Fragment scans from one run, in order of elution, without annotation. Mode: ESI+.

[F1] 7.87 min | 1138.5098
strong (>30%): 184.0736
medium (5-30%): 86.0972 91.9336 125.0002 1102.5350 1138.5135
weak (<5%): 198.0898

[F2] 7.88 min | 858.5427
strong (>30%): 184.0738
medium (5-30%): 86.0972 125.0002

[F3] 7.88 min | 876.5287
strong (>30%): 184.0737
medium (5-30%): 86.0972 125.0002 876.5290

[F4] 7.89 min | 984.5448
strong (>30%): 184.0736
medium (5-30%): 86.0971 125.0001 185.0770 984.5522

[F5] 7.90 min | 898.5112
strong (>30%): 86.0970 184.0735 643.4919 898.5105
medium (5-30%): 91.9289 91.9346 146.9820 225.0479 553.6765 644.4962 752.5028 839.4326
weak (<5%): 185.0774 243.8521

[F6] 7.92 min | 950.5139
strong (>30%): 184.0737
medium (5-30%): 86.0971 91.9338 125.0002 185.0768 950.5083

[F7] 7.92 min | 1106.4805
strong (>30%): 184.0738
medium (5-30%): 86.0972 91.9276 91.9341 125.0000 198.0896 1070.4982 1106.4928

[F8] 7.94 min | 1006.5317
strong (>30%): 184.0738
medium (5-30%): 86.0971 125.0002 185.0777

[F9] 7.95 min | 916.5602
strong (>30%): 184.0738
medium (5-30%): 86.0972 125.0001 185.0773 916.5549
weak (<5%): 91.9326

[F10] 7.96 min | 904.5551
strong (>30%): 184.0737
medium (5-30%): 86.0972 125.0001 185.0775 904.5635

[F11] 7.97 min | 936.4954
strong (>30%): 184.0736
medium (5-30%): 86.0971 125.0002 185.0771 878.5232 936.5022

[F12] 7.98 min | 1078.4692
strong (>30%): 184.0737
medium (5-30%): 86.0972 125.0002 185.0768 1078.4703
weak (<5%): 98.9847 1042.4735

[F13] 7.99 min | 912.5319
strong (>30%): 184.0737
medium (5-30%): 86.0972 125.0002 912.5270
weak (<5%): 185.0765

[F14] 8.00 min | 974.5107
strong (>30%): 184.0736
medium (5-30%): 86.0971 91.9308 125.0002 185.0767 974.5102

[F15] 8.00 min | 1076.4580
strong (>30%): 184.0737
medium (5-30%): 86.0971 91.9304 125.0002 185.0773 1040.4908

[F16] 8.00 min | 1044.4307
strong (>30%): 184.0736
medium (5-30%): 86.0971 125.0000 185.0771 1044.4419
weak (<5%): 1008.4797

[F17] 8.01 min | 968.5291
strong (>30%): 184.0737
medium (5-30%): 86.0971 125.0003 968.5305
weak (<5%): 185.0773

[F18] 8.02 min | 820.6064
strong (>30%): 184.0736
medium (5-30%): 86.0970 91.9272 91.9337 124.9998 802.5950

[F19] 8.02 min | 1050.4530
strong (>30%): 184.0737
medium (5-30%): 86.0972 91.9329 125.0003 1050.4503

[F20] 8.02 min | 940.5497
strong (>30%): 184.0737
medium (5-30%): 86.0972 91.9301 125.0002 185.0777

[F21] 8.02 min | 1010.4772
strong (>30%): 184.0737
medium (5-30%): 86.0972 91.9325 125.0001 185.0774 1010.4797

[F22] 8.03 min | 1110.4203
strong (>30%): 86.0971 184.0737 1110.4363
medium (5-30%): 125.0001 185.0764 198.0892 1074.4495

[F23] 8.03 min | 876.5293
strong (>30%): 184.0736
medium (5-30%): 86.0971 125.0001 876.5290

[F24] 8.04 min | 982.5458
strong (>30%): 184.0737
medium (5-30%): 86.0971 125.0002 982.5516
weak (<5%): 185.0775

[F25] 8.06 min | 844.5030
strong (>30%): 184.0737
medium (5-30%): 86.0971 125.0001 844.5034

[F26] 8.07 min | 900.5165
strong (>30%): 184.0735
medium (5-30%): 86.0969 91.9278 91.9343 124.9999 146.9824 643.4899 900.5097
weak (<5%): 227.8920 640.5541 664.2935

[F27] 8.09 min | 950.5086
strong (>30%): 184.0737
medium (5-30%): 86.0971 91.9290 125.0001 950.5079
weak (<5%): 185.0771

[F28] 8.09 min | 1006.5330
strong (>30%): 184.0737
medium (5-30%): 86.0971 125.0001 185.0779 1006.5466

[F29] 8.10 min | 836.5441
strong (>30%): 184.0737
medium (5-30%): 86.0971 91.9318 125.0003 185.0775
weak (<5%): 836.5413

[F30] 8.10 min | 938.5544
strong (>30%): 184.0737
medium (5-30%): 86.0971 125.0003 185.0772 902.5764

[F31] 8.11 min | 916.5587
strong (>30%): 184.0737
medium (5-30%): 86.0971 125.0003 848.5599
weak (<5%): 91.9306 185.0774

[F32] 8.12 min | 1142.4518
strong (>30%): 184.0736
medium (5-30%): 86.0972 91.9328 125.0002 1142.4514
weak (<5%): 198.0892 1106.4708

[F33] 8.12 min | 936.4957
strong (>30%): 184.0737
medium (5-30%): 86.0971 91.9301 125.0001 185.0765

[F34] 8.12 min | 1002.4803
strong (>30%): 184.0737
medium (5-30%): 86.0971 91.9313 125.0002 185.0770 1002.4800

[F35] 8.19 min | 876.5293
strong (>30%): 184.0737
medium (5-30%): 86.0972 125.0003 876.5313

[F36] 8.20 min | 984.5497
strong (>30%): 184.0737
medium (5-30%): 86.0971 125.0002 984.5508
weak (<5%): 185.0768

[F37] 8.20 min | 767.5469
strong (>30%): 184.0737
medium (5-30%): 86.0972 91.9318 125.0000
weak (<5%): 767.5410

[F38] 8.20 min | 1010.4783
strong (>30%): 184.0737
medium (5-30%): 86.0971 125.0003 185.0779 1010.4865
weak (<5%): 974.4964

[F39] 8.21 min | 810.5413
strong (>30%): 184.0737
medium (5-30%): 86.0971 125.0002 810.5392
weak (<5%): 91.9301

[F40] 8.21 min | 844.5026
strong (>30%): 184.0737
medium (5-30%): 86.0971 124.9999 844.5022
weak (<5%): 60.0814

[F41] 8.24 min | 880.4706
strong (>30%): 184.0736
medium (5-30%): 86.0971 91.9310 125.0001 185.0771

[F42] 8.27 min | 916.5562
strong (>30%): 184.0736
medium (5-30%): 86.0971 91.9319 125.0002 185.0775 916.5679

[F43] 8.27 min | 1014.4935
strong (>30%): 184.0737
medium (5-30%): 86.0972 91.9291 125.0004 185.0767
weak (<5%): 198.0900

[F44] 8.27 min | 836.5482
strong (>30%): 184.0737
medium (5-30%): 86.0971 91.9310 125.0001 185.0769 836.5480

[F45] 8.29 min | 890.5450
strong (>30%): 184.0737
medium (5-30%): 86.0972 91.9330 125.0001 890.5490
weak (<5%): 185.0777

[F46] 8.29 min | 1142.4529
strong (>30%): 184.0736
medium (5-30%): 86.0971 91.9300 125.0001 185.0770 1106.4752 1142.4578

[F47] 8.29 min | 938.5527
strong (>30%): 184.0737
medium (5-30%): 86.0972 125.0003
weak (<5%): 185.0768

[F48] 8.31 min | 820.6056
strong (>30%): 184.0737
medium (5-30%): 86.0971 125.0001 756.5547
weak (<5%): 788.5779

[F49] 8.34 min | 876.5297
strong (>30%): 184.0737
medium (5-30%): 86.0971 91.9326 125.0005 876.5253

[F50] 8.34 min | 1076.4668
strong (>30%): 184.0738
medium (5-30%): 86.0972 125.0002 1040.4924 1076.4692
weak (<5%): 185.0776

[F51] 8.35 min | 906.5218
strong (>30%): 184.0738
medium (5-30%): 86.0972 125.0002 906.5154
weak (<5%): 185.0775

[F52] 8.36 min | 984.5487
strong (>30%): 184.0737
medium (5-30%): 86.0972 125.0002 185.0775 984.5533

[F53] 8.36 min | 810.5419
strong (>30%): 184.0737
medium (5-30%): 86.0972 125.0001 810.5422

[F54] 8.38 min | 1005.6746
strong (>30%): 86.0971 184.0737
medium (5-30%): 125.0001 146.9820 185.0774 713.5340 714.5334
weak (<5%): 699.5141 947.4435

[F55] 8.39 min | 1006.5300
strong (>30%): 86.0971 184.0737 1006.5383
medium (5-30%): 71.0737 125.0003 146.9821 185.0771 713.5326 714.5377 947.4507
weak (<5%): 699.5193

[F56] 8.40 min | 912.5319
strong (>30%): 184.0737
medium (5-30%): 86.0971 91.9315 125.0001 146.9819 657.5079 912.5240
weak (<5%): 185.0771

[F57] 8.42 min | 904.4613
strong (>30%): 86.0972 184.0737
medium (5-30%): 91.9298 125.0000 146.9820 611.4651 612.4678
weak (<5%): 185.0764

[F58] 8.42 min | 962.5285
strong (>30%): 86.0971 184.0737 962.5289
medium (5-30%): 91.9340 125.0001 146.9821 705.5074 706.5101 707.5226 903.4559 926.5548
weak (<5%): 71.0736

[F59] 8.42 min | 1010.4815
strong (>30%): 184.0737
medium (5-30%): 86.0971 125.0002 185.0772 1010.4887

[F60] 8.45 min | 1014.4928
strong (>30%): 184.0737
medium (5-30%): 86.0972 125.0002 185.0768 259.1690 1014.4951

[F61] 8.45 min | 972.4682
strong (>30%): 184.0737
medium (5-30%): 86.0971 125.0002 185.0776 972.4655

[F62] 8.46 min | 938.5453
strong (>30%): 184.0737
medium (5-30%): 86.0971 125.0002 938.5460

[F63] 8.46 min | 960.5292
strong (>30%): 86.0971 184.0737 705.5057 960.5283
medium (5-30%): 71.0736 91.9310 125.0004 146.9819 185.0771 706.5106 901.4543 902.4500 924.5519

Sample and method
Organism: Homo sapiens
Acquired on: Q-Exactive
Preparation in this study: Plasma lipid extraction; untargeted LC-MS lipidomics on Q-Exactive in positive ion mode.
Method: positive mode LC-MS, Q-Exactive
Clinical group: normal control
Material: plasma
Study: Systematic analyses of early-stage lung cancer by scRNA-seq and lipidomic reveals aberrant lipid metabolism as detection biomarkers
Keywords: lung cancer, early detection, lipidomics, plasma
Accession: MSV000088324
